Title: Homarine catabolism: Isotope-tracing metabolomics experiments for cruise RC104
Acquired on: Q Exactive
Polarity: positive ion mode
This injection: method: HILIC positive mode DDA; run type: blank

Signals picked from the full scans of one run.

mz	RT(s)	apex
254.8623	960	9.2e3
138.9872	960	5.7e3
192.1747	960	5.3e3
234.0769	961	1.2e4
132.1019	961	5.9e3
489.8111	961	5.5e3
328.8751	961	5.3e3
355.3680	964	5.7e3
399.8516	964	5.5e3
160.1808	964	4.8e3
252.8710	966	6.8e3
165.1467	966	6.4e3
125.0823	966	5.8e3
322.8580	967	4.8e3
181.0307	969	2.5e4
214.0697	969	8.8e3
220.8871	969	7.6e3
140.0168	969	7.1e3
83.0561	969	6.9e3
134.0964	969	5.7e3
123.0554	969	5.5e3
234.1334	969	5.4e3
218.9487	969	5.3e3
140.0817	969	5.1e3
109.1014	970	6.9e3
244.1906	970	6.2e3
142.1464	970	4.9e3
141.9767	970	4.8e3
139.0502	972	6.4e3
232.1137	972	4.8e3
270.8844	973	6.3e3
75.0941	973	5.2e3
256.9303	973	5.0e3
282.9326	973	5.0e3
168.1576	974	5.8e3
103.0506	974	5.2e3
235.9666	976	7.1e3
102.0665	977	5.2e3
199.1692	980	6.8e3
99.5315	982	1.0e4
262.9467	982	5.4e3
151.0964	983	5.5e3
229.0721	983	5.0e3
221.9204	983	4.7e3
115.9643	985	6.2e3
297.9599	985	5.4e3
222.9523	985	4.9e3
206.9339	986	7.5e3
208.1696	986	7.2e3
225.0293	986	6.0e3
128.1070	986	5.3e3
139.0283	986	5.3e3
149.0597	986	5.3e3
242.9102	986	4.9e3
134.0964	986	4.8e3
82.5376	988	5.9e3
264.9092	988	5.0e3
124.0969	988	4.9e3
201.0300	988	4.8e3
235.9667	989	6.6e3
336.3257	989	6.4e3
182.0315	989	6.3e3
221.0167	989	6.0e3
403.8499	989	6.0e3
145.9343	989	4.9e3
434.8120	990	6.1e3
142.9963	990	5.2e3
305.9401	992	5.7e3
147.0077	992	5.7e3
224.9456	992	5.6e3
203.9932	992	5.4e3
142.1464	992	5.0e3
166.0498	993	6.2e3
199.1885	995	5.7e3
240.1422	995	4.9e3
102.5359	998	7.5e3
229.9497	998	6.8e3
114.0552	998	6.6e3
152.1281	998	4.8e3
211.0365	1001	5.7e3
74.0930	1001	5.2e3
167.1066	1001	4.8e3
115.0868	1002	2.2e4
102.0223	1002	6.4e3
244.1906	1002	5.8e3
88.0220	1002	5.5e3
138.0662	1002	4.9e3
159.1128	1003	8.5e3
177.0869	1003	7.3e3
305.9401	1003	7.0e3
123.0554	1003	6.0e3
177.0610	1005	9.8e3
112.9315	1005	7.5e3
142.0862	1005	7.3e3
280.8867	1005	7.2e3
138.9872	1005	6.7e3
223.0501	1005	6.6e3
195.0591	1005	6.5e3
347.8925	1005	6.5e3
102.0665	1005	6.2e3
288.8825	1005	6.0e3
187.1263	1005	5.6e3
270.1479	1005	4.8e3
253.0970	1006	7.1e3
252.0629	1006	7.1e3
242.9103	1006	5.8e3
101.0794	1006	5.7e3
196.0931	1008	8.1e3
123.0489	1008	7.3e3
235.9666	1008	6.9e3
264.9091	1008	5.0e3
403.8498	1009	7.6e3
101.0255	1009	5.5e3
336.3258	1009	4.8e3
183.0284	1011	6.8e3
84.0119	1011	6.0e3
222.9524	1011	5.9e3
114.9681	1011	5.3e3
285.1999	1012	6.6e3
174.9470	1012	5.0e3
214.9020	1014	5.7e3
237.9088	1014	5.5e3
213.2815	1014	5.1e3
198.0116	1014	4.8e3
337.8781	1015	6.9e3
259.8907	1015	6.8e3
184.9198	1016	7.1e3
262.9467	1016	5.7e3
355.3678	1018	6.1e3
124.0969	1018	5.5e3
105.0743	1019	1.1e4
282.9326	1019	9.3e3
100.0509	1019	5.6e3
237.9871	1019	5.4e3
269.0103	1020	5.4e3
252.1439	1022	7.1e3
396.3943	1022	6.2e3
102.5358	1024	6.6e3
261.9127	1024	5.2e3
112.0872	1025	8.0e3
361.8930	1025	7.1e3
184.8888	1025	6.0e3
262.9094	1026	5.8e3
154.0861	1026	4.9e3
167.1066	1026	4.9e3
198.0092	1028	1.4e4
107.9671	1028	9.2e3
172.9583	1028	8.1e3
297.9599	1028	6.9e3
149.0597	1028	6.5e3
229.0721	1028	5.3e3
225.0205	1029	7.4e3
165.1467	1029	6.5e3
320.9106	1029	5.8e3
162.9069	1029	5.7e3
199.2167	1031	6.4e3
492.3233	1031	6.0e3
361.9190	1032	7.5e3
174.9470	1032	7.0e3
288.9240	1032	6.1e3
81.5211	1032	5.0e3
169.1222	1032	4.7e3
223.9865	1034	7.6e3
138.9871	1034	6.1e3
141.9767	1034	5.3e3
83.0151	1034	5.2e3
90.0554	1034	5.0e3
99.9877	1035	7.9e3
264.9092	1035	6.6e3
297.9479	1035	5.4e3
258.9544	1035	5.3e3
363.8844	1035	5.1e3
215.1451	1037	8.5e3
103.0506	1037	7.1e3
274.9319	1037	5.2e3
123.0489	1038	6.7e3
434.8121	1038	5.4e3
158.1651	1039	2.9e4
453.8441	1041	1.0e4
221.9204	1041	7.2e3
139.0501	1041	5.7e3
389.9053	1041	5.0e3
197.1284	1041	5.0e3
245.9273	1042	1.1e4
226.0530	1042	4.9e3
88.0875	1045	7.8e3
267.9762	1045	7.3e3
145.9342	1045	6.5e3
280.9111	1045	6.3e3
237.9871	1045	4.8e3
392.8552	1047	7.0e3
355.3679	1047	6.9e3
141.9767	1047	5.7e3
101.0794	1047	5.3e3
166.0498	1048	6.2e3
183.0284	1048	5.9e3
315.9585	1048	5.5e3
273.9599	1050	5.0e3
177.9763	1051	8.2e3
187.1262	1051	5.9e3
